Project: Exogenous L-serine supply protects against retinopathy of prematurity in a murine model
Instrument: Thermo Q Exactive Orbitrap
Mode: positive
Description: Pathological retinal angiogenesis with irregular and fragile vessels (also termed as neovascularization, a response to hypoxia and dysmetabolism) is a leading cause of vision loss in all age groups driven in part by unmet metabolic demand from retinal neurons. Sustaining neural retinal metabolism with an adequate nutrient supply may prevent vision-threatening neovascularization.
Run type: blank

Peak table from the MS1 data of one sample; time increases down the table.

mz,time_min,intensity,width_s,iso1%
224.048,25.42,6.8e3,59,-
348.245,25.44,6.0e3,14,-
215.157,25.47,6.8e3,25,-
139.050,25.47,6.3e3,243,-
115.087,25.47,6.0e3,74,-
122.008,25.49,7.5e3,11,-
144.138,25.49,6.5e3,95,-
187.144,25.51,7.0e3,40,-
132.047,25.51,6.6e3,98,-
91.087,25.51,6.0e3,65,-
74.086,25.54,1.4e4,8,-
252.996,25.54,6.3e3,96,-
78.367,25.56,7.2e3,28,-
184.060,25.58,7.2e3,299,-
144.950,25.61,1.9e4,28,-
324.920,25.61,7.2e3,246,-
280.898,25.63,7.1e3,110,-
293.115,25.65,6.5e3,41,-
85.040,25.67,6.2e3,68,-
154.133,25.70,7.2e3,40,-
236.898,25.72,6.9e3,5,-
166.086,25.74,6.1e3,37,-
97.040,25.77,6.3e3,29,-
288.202,25.79,6.5e3,85,-
399.346,25.79,6.2e3,30,-
420.331,25.81,7.2e3,157,-
123.080,25.81,6.3e3,41,-
100.040,25.81,6.3e3,84,-
279.101,25.83,7.7e3,87,-
157.170,25.83,7.4e3,62,-
322.866,25.83,6.0e3,8,-
74.086,25.88,1.3e4,18,-
226.091,25.88,6.9e3,168,-
105.954,25.90,3.1e4,159,-
156.102,25.90,6.2e3,26,-
145.014,25.93,1.8e4,32,-
78.368,25.93,7.3e3,29,-
181.118,25.95,7.6e3,107,-
144.950,25.97,1.8e4,45,-
121.047,25.97,6.6e3,47,-
296.045,25.99,8.0e3,295,-
264.036,25.99,6.5e3,73,-
122.008,26.04,8.5e3,21,-
316.284,26.09,6.9e3,100,-
207.158,26.09,6.2e3,32,-
242.105,26.11,7.8e3,129,-
187.144,26.13,6.2e3,21,-
185.117,26.16,7.3e3,59,-
74.085,26.18,1.6e4,22,-
146.948,26.22,6.9e3,17,-
129.054,26.22,6.2e3,41,-
156.149,26.27,7.6e3,381,-
241.005,26.27,6.8e3,27,-
78.985,26.27,6.7e3,96,-
73.065,26.27,6.3e3,47,-
236.899,26.29,8.5e3,110,-
279.902,26.29,7.2e3,76,-
324.845,26.32,8.2e3,181,-
280.898,26.34,7.0e3,49,-
74.085,26.36,1.4e4,27,-
251.032,26.36,7.6e3,45,-
225.195,26.41,6.7e3,33,-
359.239,26.41,6.2e3,11,-
120.081,26.43,7.2e3,32,-
165.113,26.45,6.7e3,19,-
107.086,26.45,6.0e3,128,-
163.075,26.48,6.7e3,179,-
107.049,26.50,6.2e3,41,-
243.206,26.52,6.8e3,48,-
239.997,26.54,7.8e3,49,-
146.948,26.54,7.4e3,11,-
122.008,26.54,6.4e3,56,-
109.076,26.59,7.1e3,62,-
215.157,26.59,6.8e3,41,-
276.947,26.64,7.3e3,15,-
145.013,26.66,1.8e4,66,-
298.021,26.66,6.8e3,104,-
126.066,26.66,6.4e3,22,-
73.065,26.68,6.1e3,51,-
221.990,26.75,7.3e3,164,-
134.012,26.75,6.9e3,97,-
132.047,26.80,6.0e3,18,-
85.040,26.87,7.3e3,29,-
120.081,26.87,6.4e3,73,-
251.031,26.87,6.3e3,18,-
156.102,26.89,6.7e3,102,-
145.133,26.89,6.3e3,49,-
276.107,26.91,6.3e3,34,-
165.113,26.96,6.4e3,33,-
321.912,26.98,6.0e3,87,-
107.049,27.00,6.0e3,71,-
172.169,27.03,6.6e3,162,-
145.014,27.05,1.4e4,7,-
74.109,27.05,1.3e4,7,-
256.891,27.05,7.4e3,18,-
144.951,27.07,1.4e4,7,-
125.082,27.07,7.4e3,85,-
138.055,27.09,6.8e3,176,-
78.367,27.12,6.6e3,11,-
317.977,27.14,6.0e3,14,-
